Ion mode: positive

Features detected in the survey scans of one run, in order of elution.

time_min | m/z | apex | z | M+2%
5.09 | 548.210 | 2.6e5 | - | -
5.09 | 137.071 | 2.3e5 | - | -
5.09 | 209.092 | 1.7e5 | - | -
5.09 | 638.207 | 1.5e5 | 1 | -
5.09 | 429.081 | 1.4e5 | - | -
5.09 | 530.199 | 1.2e5 | - | -
5.09 | 633.251 | 1.1e5 | - | -
5.09 | 522.087 | 1.0e5 | - | -
5.09 | 673.282 | 9.9e4 | - | -
5.09 | 231.124 | 6.4e4 | - | -
5.09 | 330.080 | 6.1e4 | - | -
5.09 | 140.071 | 5.1e4 | - | -
5.09 | 564.171 | 4.9e4 | - | -
5.11 | 525.182 | 2.2e5 | - | -
5.11 | 523.182 | 2.1e5 | - | -
5.11 | 545.212 | 1.6e5 | - | -
5.11 | 514.158 | 1.3e5 | - | -
5.11 | 173.098 | 1.2e5 | - | -
5.11 | 465.152 | 7.5e4 | - | -
5.11 | 510.162 | 6.8e4 | - | -
5.11 | 230.066 | 6.5e4 | - | -
5.11 | 126.074 | 5.5e4 | - | -
5.11 | 261.108 | 4.9e4 | - | -
5.14 | 747.319 | 1.8e5 | 1 | -
5.14 | 577.201 | 1.1e5 | - | -
5.14 | 168.123 | 1.1e5 | - | -
5.14 | 266.087 | 9.6e4 | - | -
5.14 | 75.055 | 7.1e4 | - | -
5.14 | 615.169 | 6.7e4 | - | -
5.14 | 603.214 | 6.6e4 | - | -
5.14 | 223.092 | 6.4e4 | - | -
5.14 | 229.199 | 5.3e4 | - | -
5.16 | 531.196 | 4.5e5 | 1 | -
5.16 | 541.193 | 4.5e5 | - | -
5.16 | 570.183 | 2.2e5 | - | -
5.16 | 552.173 | 1.8e5 | - | -
5.16 | 583.203 | 1.7e5 | - | -
5.16 | 680.299 | 1.0e5 | - | -
5.16 | 559.190 | 9.1e4 | - | -
5.16 | 590.220 | 8.3e4 | - | -
5.16 | 441.139 | 8.1e4 | - | -
5.16 | 615.228 | 8.0e4 | - | -
5.16 | 496.146 | 7.8e4 | - | -
5.16 | 344.177 | 7.5e4 | - | -
5.16 | 197.092 | 4.9e4 | - | -
5.19 | 591.216 | 3.0e5 | 1 | -
5.19 | 556.204 | 2.3e5 | - | -
5.19 | 623.242 | 1.4e5 | - | -
5.19 | 447.091 | 1.2e5 | - | -
5.19 | 256.263 | 9.0e4 | - | -
5.19 | 180.095 | 6.5e4 | - | -
5.19 | 387.187 | 6.5e4 | - | -
5.19 | 551.177 | 6.3e4 | - | -
5.19 | 443.139 | 5.5e4 | - | -
5.19 | 722.310 | 4.6e4 | - | -
5.21 | 754.336 | 1.6e5 | - | -
5.21 | 503.200 | 1.4e5 | - | -
5.21 | 132.097 | 1.2e5 | - | -
5.21 | 298.096 | 5.5e4 | - | -
5.21 | 176.056 | 4.4e4 | - | -
5.24 | 392.118 | 3.1e5 | - | -
5.24 | 602.210 | 2.8e5 | - | -
5.24 | 496.183 | 2.6e5 | - | -
5.24 | 346.076 | 2.2e5 | - | -
5.24 | 337.160 | 1.8e5 | - | -
5.24 | 609.226 | 1.5e5 | - | -
5.24 | 563.221 | 1.4e5 | - | -
5.24 | 286.139 | 1.3e5 | - | -
5.24 | 147.092 | 8.8e4 | - | -
5.24 | 645.224 | 7.2e4 | - | -
5.24 | 277.199 | 6.0e4 | - | -
5.24 | 715.292 | 5.8e4 | - | -
5.24 | 132.109 | 5.8e4 | - | -
5.24 | 172.080 | 5.7e4 | - | -
5.24 | 255.034 | 5.2e4 | - | -
5.24 | 192.066 | 5.1e4 | - | -
5.26 | 230.114 | 2.3e5 | - | -
5.26 | 139.113 | 8.3e4 | - | -
5.26 | 495.185 | 7.4e4 | - | -
5.26 | 172.061 | 5.7e4 | - | -
5.26 | 270.148 | 5.3e4 | - | -
5.26 | 227.139 | 5.2e4 | - | -
5.26 | 386.073 | 4.6e4 | - | -
5.29 | 325.129 | 1.6e5 | - | -
5.29 | 386.128 | 7.8e4 | - | -
5.29 | 271.064 | 5.5e4 | - | -
5.29 | 415.211 | 5.0e4 | - | -
5.31 | 311.073 | 1.1e5 | - | -
5.31 | 381.131 | 7.7e4 | - | -
5.31 | 343.130 | 5.0e4 | - | -
5.31 | 101.115 | 4.3e4 | - | -
5.34 | 86.060 | 1.7e5 | - | -
5.34 | 281.134 | 1.4e5 | - | -
5.34 | 190.050 | 6.5e4 | - | -
5.34 | 277.016 | 4.5e4 | - | -
5.34 | 158.081 | 4.4e4 | - | -
5.34 | 152.043 | 4.3e4 | - | -
5.36 | 127.039 | 4.3e5 | - | -
5.36 | 208.154 | 6.3e4 | - | -
5.36 | 588.194 | 4.3e4 | - | -
5.39 | 198.076 | 1.0e5 | - | -
5.39 | 160.061 | 7.5e4 | - | -
5.39 | 163.072 | 5.7e4 | - | -
5.39 | 340.104 | 5.5e4 | - | -
5.41 | 256.093 | 2.3e5 | - | -
5.41 | 216.098 | 1.1e5 | - | -
5.41 | 188.092 | 6.5e4 | - | -
5.41 | 175.090 | 6.4e4 | - | -
5.41 | 270.315 | 4.7e4 | - | -
5.44 | 454.172 | 5.5e4 | - | -
5.44 | 169.097 | 4.2e4 | - | -
5.46 | 130.061 | 2.6e5 | - | -
5.46 | 127.062 | 1.2e5 | - | -
5.46 | 217.107 | 5.4e4 | - | -
5.49 | 494.100 | 5.3e4 | - | -
5.49 | 243.098 | 4.9e4 | - | -
5.49 | 112.051 | 4.9e4 | - | -
5.51 | 624.191 | 8.9e4 | - | -
5.51 | 114.074 | 7.4e4 | - | -
5.54 | 191.086 | 7.5e4 | - | -
5.54 | 114.055 | 5.7e4 | - | -
5.54 | 240.071 | 5.3e4 | - | -
5.54 | 203.066 | 5.1e4 | - | -
5.56 | 130.159 | 4.4e5 | - | -
5.56 | 420.150 | 4.2e5 | 1 | -
5.56 | 427.167 | 2.0e5 | - | -
5.56 | 236.064 | 1.6e5 | - | -
5.56 | 370.233 | 1.2e5 | - | -
5.56 | 511.028 | 4.9e4 | - | -
5.56 | 361.124 | 4.8e4 | - | -
5.56 | 354.139 | 4.4e4 | - | -
5.56 | 129.077 | 4.3e4 | - | -
5.56 | 449.109 | 4.3e4 | - | -
5.56 | 85.028 | 4.2e4 | - | -
5.59 | 155.045 | 2.8e5 | - | -
5.59 | 367.085 | 1.9e5 | - | -
5.59 | 132.107 | 1.4e5 | - | -
5.59 | 139.125 | 1.1e5 | - | -
5.59 | 141.123 | 8.7e4 | - | -
5.59 | 571.187 | 7.3e4 | - | -
5.59 | 123.040 | 6.2e4 | - | -
5.59 | 173.064 | 6.0e4 | - | -
5.59 | 582.184 | 5.6e4 | - | -
5.59 | 170.064 | 5.0e4 | - | -
5.61 | 180.146 | 1.1e5 | - | -
5.61 | 207.124 | 8.0e4 | - | -
5.61 | 127.073 | 7.5e4 | - | -
5.64 | 153.066 | 8.4e4 | - | -
5.64 | 132.062 | 8.3e4 | - | -
5.64 | 196.041 | 7.1e4 | - | -
5.64 | 338.155 | 6.1e4 | - | -
5.64 | 426.105 | 4.8e4 | - | -
5.66 | 264.107 | 2.7e5 | - | -
5.66 | 261.155 | 2.2e5 | - | -
5.66 | 733.304 | 1.5e5 | - | -
5.66 | 268.173 | 1.4e5 | - | -
5.66 | 740.321 | 1.3e5 | - | -
5.66 | 378.114 | 1.2e5 | - | -
5.66 | 310.164 | 1.2e5 | - | -
5.66 | 138.122 | 1.1e5 | - | -
5.66 | 189.051 | 6.5e4 | - | -
5.66 | 261.108 | 5.2e4 | - | -
5.66 | 161.165 | 4.5e4 | - | -
5.66 | 330.079 | 4.3e4 | - | -
5.69 | 245.065 | 3.1e5 | - | -
5.69 | 394.170 | 2.0e5 | - | -
5.69 | 91.107 | 1.6e5 | - | -
5.69 | 273.071 | 1.1e5 | - | -
5.69 | 235.092 | 9.1e4 | - | -
5.69 | 116.071 | 7.6e4 | - | -
5.69 | 208.064 | 7.4e4 | - | -
5.69 | 555.208 | 5.3e4 | - | -
5.69 | 497.187 | 5.2e4 | - | -
5.71 | 173.129 | 1.5e5 | - | -
5.71 | 482.167 | 8.3e4 | - | -
5.71 | 207.061 | 6.9e4 | - | -
5.71 | 366.187 | 5.9e4 | - | -
5.71 | 217.118 | 5.5e4 | - | -
5.71 | 478.155 | 4.6e4 | - | -
5.74 | 721.267 | 8.4e4 | - | -
5.74 | 154.098 | 7.6e4 | - | -
5.74 | 139.163 | 6.6e4 | - | -
5.74 | 145.050 | 5.5e4 | - | -
5.74 | 160.097 | 5.4e4 | - | -
5.74 | 445.039 | 4.9e4 | - | -
5.76 | 401.187 | 1.2e5 | - | -
5.76 | 139.114 | 1.2e5 | - | -
5.76 | 289.122 | 1.1e5 | - | -
5.76 | 166.071 | 9.8e4 | - | -
5.76 | 132.142 | 9.4e4 | - | -
5.76 | 163.080 | 9.2e4 | - | -
5.76 | 510.162 | 6.8e4 | - | -
5.76 | 93.021 | 5.2e4 | - | -
5.79 | 339.139 | 6.7e4 | - | -
5.81 | 348.161 | 2.0e5 | - | -
5.81 | 133.099 | 1.0e5 | - | -
5.81 | 259.092 | 1.0e5 | - | -
5.81 | 396.124 | 8.3e4 | - | -
5.81 | 140.125 | 6.6e4 | - | -
5.81 | 728.284 | 6.2e4 | - | -
